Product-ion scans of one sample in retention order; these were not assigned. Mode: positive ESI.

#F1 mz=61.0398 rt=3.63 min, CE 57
50.1647   0.012
52.9770   0.011
61.0398   1.000

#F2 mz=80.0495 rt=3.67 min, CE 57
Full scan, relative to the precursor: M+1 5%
53.0389   0.033
80.0495   1.000

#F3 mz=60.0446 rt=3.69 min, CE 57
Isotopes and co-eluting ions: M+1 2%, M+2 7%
56.3390   0.011
60.0446   1.000

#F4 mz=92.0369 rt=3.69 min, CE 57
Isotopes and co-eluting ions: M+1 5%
52.0184   1.000
61.4166   0.479
61.4975   0.567

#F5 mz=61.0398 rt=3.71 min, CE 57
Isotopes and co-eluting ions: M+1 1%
50.3698   0.011
57.1711   0.012
61.0398   1.000

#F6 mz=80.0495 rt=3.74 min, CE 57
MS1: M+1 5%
53.0389   0.030
80.0495   1.000

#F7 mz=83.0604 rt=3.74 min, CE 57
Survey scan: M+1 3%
56.0497   0.025
83.0604   1.000

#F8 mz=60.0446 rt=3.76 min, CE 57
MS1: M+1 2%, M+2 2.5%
54.0557   0.013
60.0446   1.000

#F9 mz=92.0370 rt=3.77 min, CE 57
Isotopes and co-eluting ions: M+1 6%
52.0184   1.000
52.5903   0.514
58.2561   0.509
61.6975   0.495
67.2915   0.506
79.1446   0.487
79.2581   0.505
88.5169   0.571

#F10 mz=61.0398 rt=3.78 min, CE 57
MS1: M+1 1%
61.0398   1.000

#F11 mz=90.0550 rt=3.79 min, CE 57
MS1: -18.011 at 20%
65.4076   1.000

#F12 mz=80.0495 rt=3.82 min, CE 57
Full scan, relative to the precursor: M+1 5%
53.0389   0.038
80.0495   1.000

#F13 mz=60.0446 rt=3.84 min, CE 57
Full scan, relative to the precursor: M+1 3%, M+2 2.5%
57.5416   0.012
60.0446   1.000

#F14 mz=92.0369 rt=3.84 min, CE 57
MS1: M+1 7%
52.0186   1.000
83.3347   0.566
86.5925   0.649

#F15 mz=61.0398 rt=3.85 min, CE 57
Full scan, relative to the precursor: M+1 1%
58.6488   0.013
61.0398   1.000

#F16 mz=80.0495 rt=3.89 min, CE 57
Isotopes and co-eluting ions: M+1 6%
53.0389   0.041
80.0495   1.000

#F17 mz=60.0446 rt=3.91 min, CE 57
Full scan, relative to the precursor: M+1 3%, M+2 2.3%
60.0446   1.000
60.0780   0.012
60.0809   0.070

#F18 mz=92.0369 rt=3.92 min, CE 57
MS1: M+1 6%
50.1885   0.402
52.0186   1.000
59.9119   0.490
61.8390   0.387
64.9496   0.432
68.4776   0.404
75.8088   0.393
79.2140   0.427

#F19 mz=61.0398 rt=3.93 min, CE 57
53.9739   0.011
61.0398   1.000

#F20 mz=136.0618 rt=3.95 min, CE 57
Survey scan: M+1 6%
67.0293   0.063
91.0543   0.098
92.0243   0.049
119.0352   0.162
136.0618   1.000

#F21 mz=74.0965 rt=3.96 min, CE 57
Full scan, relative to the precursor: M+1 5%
57.0700   0.055
74.0965   1.000

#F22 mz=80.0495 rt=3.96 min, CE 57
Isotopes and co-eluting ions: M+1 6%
53.0389   0.037
80.0495   1.000

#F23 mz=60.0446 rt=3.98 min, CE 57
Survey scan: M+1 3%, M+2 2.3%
53.9432   0.010
60.0446   1.000

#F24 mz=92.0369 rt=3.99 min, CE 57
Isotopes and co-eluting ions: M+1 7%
50.5068   0.549
52.0184   1.000
86.4692   0.448

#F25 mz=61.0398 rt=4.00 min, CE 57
50.6674   0.012
56.0922   0.011
56.9091   0.011
61.0398   1.000

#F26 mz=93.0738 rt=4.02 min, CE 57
54.1181   0.839
82.9294   1.000

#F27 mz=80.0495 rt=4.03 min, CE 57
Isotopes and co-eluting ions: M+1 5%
53.0389   0.039
80.0495   1.000

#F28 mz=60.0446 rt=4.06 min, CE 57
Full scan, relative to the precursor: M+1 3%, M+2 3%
51.9733   0.012
60.0446   1.000

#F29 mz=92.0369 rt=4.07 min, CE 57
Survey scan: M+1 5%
52.0185   1.000
71.6176   0.472
74.6249   0.479

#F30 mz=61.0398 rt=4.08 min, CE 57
54.6114   0.013
61.0398   1.000

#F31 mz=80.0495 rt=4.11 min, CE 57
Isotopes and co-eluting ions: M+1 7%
53.0389   0.038
80.0495   1.000

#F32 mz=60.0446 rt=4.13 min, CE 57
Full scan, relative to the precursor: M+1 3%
57.9687   0.012
60.0446   1.000

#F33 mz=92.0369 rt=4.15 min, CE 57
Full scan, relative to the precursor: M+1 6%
52.0184   1.000
71.0798   0.640

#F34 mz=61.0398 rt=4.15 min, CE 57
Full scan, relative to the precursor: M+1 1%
61.0398   1.000

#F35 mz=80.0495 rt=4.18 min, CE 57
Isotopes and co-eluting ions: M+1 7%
53.0389   0.043
80.0495   1.000

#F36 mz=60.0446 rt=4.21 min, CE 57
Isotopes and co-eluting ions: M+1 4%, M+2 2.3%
60.0446   1.000
60.0639   0.171
60.0809   0.051

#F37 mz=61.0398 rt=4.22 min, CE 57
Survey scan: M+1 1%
61.0398   1.000

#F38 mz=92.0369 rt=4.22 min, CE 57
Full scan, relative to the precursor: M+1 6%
52.0186   1.000
58.9947   0.527
89.2736   0.467

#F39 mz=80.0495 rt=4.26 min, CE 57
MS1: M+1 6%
53.0389   0.036
80.0495   1.000

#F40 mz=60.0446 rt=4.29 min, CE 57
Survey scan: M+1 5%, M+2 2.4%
60.0446   1.000
60.0639   0.291
60.0810   0.070

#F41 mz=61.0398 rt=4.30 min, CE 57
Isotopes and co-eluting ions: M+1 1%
61.0398   1.000

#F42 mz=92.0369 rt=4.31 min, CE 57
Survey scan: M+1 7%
51.8243   1.000
72.6597   0.959

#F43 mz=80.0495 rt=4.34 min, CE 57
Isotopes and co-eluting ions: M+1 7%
53.0388   0.037
80.0495   1.000

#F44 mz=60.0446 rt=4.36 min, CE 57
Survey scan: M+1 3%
60.0446   1.000
60.0639   0.401

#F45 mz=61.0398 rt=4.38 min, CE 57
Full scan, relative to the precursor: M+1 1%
53.4785   0.016
58.4083   0.011
61.0398   1.000

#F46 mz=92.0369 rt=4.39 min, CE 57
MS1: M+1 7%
52.0186   1.000
75.2506   0.530
75.6829   0.568

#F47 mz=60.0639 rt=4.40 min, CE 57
60.0446   1.000
60.0581   0.152
60.0639   0.483

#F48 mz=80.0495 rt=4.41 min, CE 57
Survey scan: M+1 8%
53.0389   0.042
80.0495   1.000

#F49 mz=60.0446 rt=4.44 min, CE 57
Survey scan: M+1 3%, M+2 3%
50.4824   0.012
60.0446   1.000

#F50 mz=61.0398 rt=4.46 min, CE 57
61.0398   1.000

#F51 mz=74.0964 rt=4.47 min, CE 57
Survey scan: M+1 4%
57.0701   0.007
74.0964   1.000

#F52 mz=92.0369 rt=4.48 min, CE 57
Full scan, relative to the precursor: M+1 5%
52.0184   1.000
56.3535   0.442
60.0784   0.478
79.1745   0.510

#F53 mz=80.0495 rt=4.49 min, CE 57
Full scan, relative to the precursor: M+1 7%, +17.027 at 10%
53.0388   0.032
80.0495   1.000

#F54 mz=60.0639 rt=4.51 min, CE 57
60.0446   1.000
60.0580   0.159
60.0639   0.557
60.0839   0.010

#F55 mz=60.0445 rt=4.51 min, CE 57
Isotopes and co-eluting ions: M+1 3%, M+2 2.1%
58.6254   0.012
60.0446   1.000
60.0580   0.176
60.0639   0.544

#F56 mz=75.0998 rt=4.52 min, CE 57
61.9954   0.020
75.0998   1.000

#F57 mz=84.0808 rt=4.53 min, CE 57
56.7321   0.268
84.0806   1.000

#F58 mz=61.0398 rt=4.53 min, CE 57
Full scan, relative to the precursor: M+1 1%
55.0274   0.012
61.0398   1.000

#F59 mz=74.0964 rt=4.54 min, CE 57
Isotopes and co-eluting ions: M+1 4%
57.0701   0.007
74.0965   1.000

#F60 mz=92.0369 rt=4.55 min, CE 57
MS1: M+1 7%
52.0185   1.000
57.7519   0.585
60.5067   0.568
83.6347   0.572

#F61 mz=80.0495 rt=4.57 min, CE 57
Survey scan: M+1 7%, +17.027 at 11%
53.0388   0.035
80.0495   1.000

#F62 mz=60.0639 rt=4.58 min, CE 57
51.9930   0.019
60.0639   1.000

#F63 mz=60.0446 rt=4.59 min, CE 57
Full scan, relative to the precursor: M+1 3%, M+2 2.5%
53.0330   0.013
53.5753   0.011
54.1873   0.012
60.0446   1.000

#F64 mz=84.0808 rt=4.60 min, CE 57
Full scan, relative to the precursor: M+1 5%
62.0462   0.293
84.0807   1.000

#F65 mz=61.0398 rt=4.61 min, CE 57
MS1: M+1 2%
61.0398   1.000
61.5346   0.011

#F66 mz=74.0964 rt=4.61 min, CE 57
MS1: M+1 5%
74.0965   1.000

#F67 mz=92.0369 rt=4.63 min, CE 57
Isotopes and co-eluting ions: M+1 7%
52.0184   1.000
82.3950   0.366
82.6832   0.380

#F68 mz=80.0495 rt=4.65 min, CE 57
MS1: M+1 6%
53.0388   0.040
80.0495   1.000

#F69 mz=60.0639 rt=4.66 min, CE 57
60.0446   1.000
60.0579   0.189
60.0639   0.555

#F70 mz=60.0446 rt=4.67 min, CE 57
54.1926   0.013
56.9164   0.011
60.0446   1.000

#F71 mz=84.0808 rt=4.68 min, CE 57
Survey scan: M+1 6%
56.0497   0.301
84.0809   1.000

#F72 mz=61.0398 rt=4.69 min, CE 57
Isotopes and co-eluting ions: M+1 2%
56.1333   0.011
61.0398   1.000

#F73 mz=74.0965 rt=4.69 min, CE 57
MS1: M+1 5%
57.0700   0.022
74.0964   1.000

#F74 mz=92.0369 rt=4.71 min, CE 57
52.0186   1.000
55.0651   0.466
55.9040   0.566
55.9526   0.445
62.0906   0.488
71.0961   0.485
81.0460   0.529
81.0824   0.502
86.8664   0.467
86.9381   0.542

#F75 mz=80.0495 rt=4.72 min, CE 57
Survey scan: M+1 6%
53.0389   0.030
80.0495   1.000

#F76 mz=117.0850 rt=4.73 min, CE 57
62.3274   0.125
117.0850   1.000

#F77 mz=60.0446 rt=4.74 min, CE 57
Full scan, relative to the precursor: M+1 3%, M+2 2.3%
51.5713   0.011
60.0446   1.000

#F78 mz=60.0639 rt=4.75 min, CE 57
60.0446   1.000
60.0581   0.184
60.0639   0.629

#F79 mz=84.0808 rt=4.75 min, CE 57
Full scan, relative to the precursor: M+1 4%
56.0497   0.460
84.0808   1.000

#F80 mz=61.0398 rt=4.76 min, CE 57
57.3140   0.013
57.6202   0.011
61.0398   1.000

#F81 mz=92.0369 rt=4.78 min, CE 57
52.0043   0.424
52.0184   1.000
64.8597   0.474
70.9608   0.521
81.5662   0.450

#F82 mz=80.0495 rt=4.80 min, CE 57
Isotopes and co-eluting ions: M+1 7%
53.0389   0.040
80.0495   1.000

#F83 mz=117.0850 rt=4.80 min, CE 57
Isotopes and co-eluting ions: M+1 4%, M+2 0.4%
70.0152   0.006
75.0632   0.019
89.0901   0.076
107.1010   0.012
117.0850   1.000

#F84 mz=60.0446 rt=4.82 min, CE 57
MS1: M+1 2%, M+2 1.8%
58.4254   0.010
60.0446   1.000

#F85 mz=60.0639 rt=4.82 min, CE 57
60.0446   1.000
60.0579   0.188
60.0639   0.634

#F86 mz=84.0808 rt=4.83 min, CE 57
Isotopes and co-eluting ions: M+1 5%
56.0496   0.458
84.0805   1.000

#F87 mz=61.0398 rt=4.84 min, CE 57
51.3730   0.011
52.4824   0.012
56.4262   0.011
61.0398   1.000

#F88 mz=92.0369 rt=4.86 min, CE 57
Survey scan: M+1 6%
52.0185   1.000
63.0669   0.485

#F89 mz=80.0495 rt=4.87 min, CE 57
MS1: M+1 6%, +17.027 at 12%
53.0389   0.041
80.0495   1.000

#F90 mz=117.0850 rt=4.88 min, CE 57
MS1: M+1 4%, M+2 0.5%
53.9008   0.006
75.0633   0.013
89.0901   0.082
107.1006   0.012
117.0850   1.000

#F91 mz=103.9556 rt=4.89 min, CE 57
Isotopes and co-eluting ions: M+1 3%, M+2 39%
58.0652   0.236
62.9292   1.000
63.2379   0.172
84.1543   0.172
84.1666   0.181

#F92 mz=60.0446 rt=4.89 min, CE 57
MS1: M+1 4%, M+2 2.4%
60.0446   1.000
60.0581   0.165
60.0639   0.580
60.0809   0.081

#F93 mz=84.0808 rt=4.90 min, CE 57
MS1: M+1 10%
56.0496   0.733
84.0808   1.000

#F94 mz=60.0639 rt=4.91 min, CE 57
51.9038   0.013
58.5038   0.016
60.0639   1.000

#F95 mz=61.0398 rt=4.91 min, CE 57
61.0398   1.000

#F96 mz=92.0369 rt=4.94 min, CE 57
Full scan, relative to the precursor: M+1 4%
51.5422   0.444
52.0183   1.000
53.0306   0.437
77.7605   0.520

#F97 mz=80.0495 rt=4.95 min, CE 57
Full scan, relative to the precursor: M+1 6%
53.0389   0.038
80.0495   1.000

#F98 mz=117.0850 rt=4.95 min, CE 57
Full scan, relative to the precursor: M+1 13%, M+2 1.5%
55.9566   0.012
75.0631   0.013
89.0904   0.065
93.1250   0.013
107.1008   0.018
117.0850   1.000

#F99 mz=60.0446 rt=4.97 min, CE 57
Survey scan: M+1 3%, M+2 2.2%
60.0446   1.000
60.0580   0.198
60.0639   0.644
60.0810   0.091

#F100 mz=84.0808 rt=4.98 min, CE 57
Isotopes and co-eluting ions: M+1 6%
56.0497   0.415
84.0809   1.000

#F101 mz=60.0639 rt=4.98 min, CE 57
53.0260   0.012
60.0639   1.000

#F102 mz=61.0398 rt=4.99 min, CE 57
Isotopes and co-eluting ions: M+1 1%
61.0398   1.000

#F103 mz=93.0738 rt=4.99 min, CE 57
55.7554   0.813
56.6528   1.000
73.0028   0.773

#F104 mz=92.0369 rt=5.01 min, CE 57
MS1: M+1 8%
52.0186   1.000
60.7584   0.544
63.5364   0.452

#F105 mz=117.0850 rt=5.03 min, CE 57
67.0178   0.078
82.9235   0.084
89.0900   0.092
96.1111   0.093
106.1214   0.085
112.0218   0.083
117.0851   1.000

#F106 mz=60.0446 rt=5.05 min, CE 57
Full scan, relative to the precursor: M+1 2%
60.0446   1.000
60.0580   0.194
60.0639   0.665

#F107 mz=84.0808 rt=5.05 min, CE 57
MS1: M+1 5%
56.0496   0.695
84.0807   1.000

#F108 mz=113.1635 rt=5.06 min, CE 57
68.0577   0.284
69.0452   0.107
96.0889   1.000

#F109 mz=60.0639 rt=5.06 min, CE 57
60.0446   1.000
60.0580   0.244
60.0639   0.751

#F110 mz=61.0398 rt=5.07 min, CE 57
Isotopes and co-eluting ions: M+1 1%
61.0398   1.000

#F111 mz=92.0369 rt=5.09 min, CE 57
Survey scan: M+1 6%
52.0185   1.000
55.1991   0.664
59.8709   0.625
63.1165   0.802
83.9384   0.644

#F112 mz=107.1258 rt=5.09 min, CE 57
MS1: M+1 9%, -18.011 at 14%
61.0841   0.066
67.0922   0.039
69.9354   0.044
107.1258   1.000

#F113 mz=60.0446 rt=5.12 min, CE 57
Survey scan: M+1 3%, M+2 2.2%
59.8691   0.010
60.0446   1.000
60.0580   0.213
60.0639   0.682
60.0810   0.107

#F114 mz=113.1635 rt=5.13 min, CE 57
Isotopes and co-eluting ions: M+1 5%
96.0888   1.000
104.9033   0.297

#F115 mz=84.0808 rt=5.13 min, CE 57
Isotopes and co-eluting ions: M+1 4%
56.0498   0.386
84.0806   1.000

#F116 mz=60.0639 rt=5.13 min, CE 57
60.0446   1.000
60.0580   0.219
60.0639   0.731
60.0809   0.098

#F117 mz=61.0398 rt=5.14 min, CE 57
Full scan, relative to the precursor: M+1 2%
56.9221   0.011
57.3123   0.010
61.0398   1.000

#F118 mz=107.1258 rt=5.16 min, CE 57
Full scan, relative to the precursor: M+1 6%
60.0780   0.018
61.0842   0.048
62.0922   0.021
107.1259   1.000

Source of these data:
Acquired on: Thermo Q Exactive HF hybrid Orbitrap
Sample: run type: blank
Study: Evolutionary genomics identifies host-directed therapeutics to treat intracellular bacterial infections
